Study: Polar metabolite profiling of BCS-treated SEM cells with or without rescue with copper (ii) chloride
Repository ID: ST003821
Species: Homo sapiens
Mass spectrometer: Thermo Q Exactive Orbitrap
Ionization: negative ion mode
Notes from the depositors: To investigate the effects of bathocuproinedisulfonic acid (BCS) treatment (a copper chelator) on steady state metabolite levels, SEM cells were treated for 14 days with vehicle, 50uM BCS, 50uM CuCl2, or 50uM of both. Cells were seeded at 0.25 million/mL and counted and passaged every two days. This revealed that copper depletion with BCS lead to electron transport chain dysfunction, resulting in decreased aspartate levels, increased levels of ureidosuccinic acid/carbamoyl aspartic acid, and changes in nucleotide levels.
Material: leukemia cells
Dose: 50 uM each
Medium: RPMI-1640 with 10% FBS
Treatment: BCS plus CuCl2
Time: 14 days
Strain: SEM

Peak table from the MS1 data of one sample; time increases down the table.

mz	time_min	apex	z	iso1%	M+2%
315.049	8.30	2.4e5	-	-	-
347.063	8.30	2.3e5	-	-	-
124.988	8.30	2.3e5	-	-	-
394.009	8.30	2.2e5	-	-	-
243.028	8.30	2.1e5	-	-	-
328.061	8.30	2.0e5	-	-	-
261.042	8.30	2.0e5	-	-	-
411.022	8.30	1.9e5	-	-	-
286.912	8.30	1.8e5	-	-	-
189.021	8.30	1.8e5	-	-	-
293.997	8.30	1.7e5	-	-	-
301.057	8.30	1.6e5	-	-	-
265.056	8.30	1.6e5	-	-	-
372.972	8.30	1.5e5	-	-	-
244.046	8.30	1.5e5	-	-	-
277.944	8.30	1.4e5	-	-	-
427.073	8.30	1.3e5	-	-	-
236.988	8.30	1.3e5	-	-	-
295.068	8.30	1.2e5	-	-	-
439.018	8.30	1.1e5	-	-	-
333.046	8.30	1.1e5	-	-	-
283.987	8.30	1.1e5	-	-	-
255.028	8.30	9.8e4	-	-	-
295.023	8.30	9.6e4	-	-	-
343.068	8.30	9.5e4	-	-	-
357.068	8.32	8.0e5	-	-	-
261.062	8.32	5.4e5	-	-	-
266.002	8.32	3.3e5	-	-	-
223.029	8.32	3.1e5	-	-	-
271.046	8.32	1.4e5	-	-	-
317.051	8.32	1.3e5	-	-	-
273.040	8.32	9.4e4	-	-	-
431.032	8.32	9.3e4	-	-	-
259.046	8.33	1.4e6	-	-	-
179.056	8.33	6.5e5	-	-	-
83.014	8.33	6.1e5	-	-	-
73.029	8.33	5.4e5	-	-	-
136.892	8.33	5.3e5	-	-	-
329.052	8.33	3.9e5	1	7	-
330.919	8.33	3.1e5	-	-	-
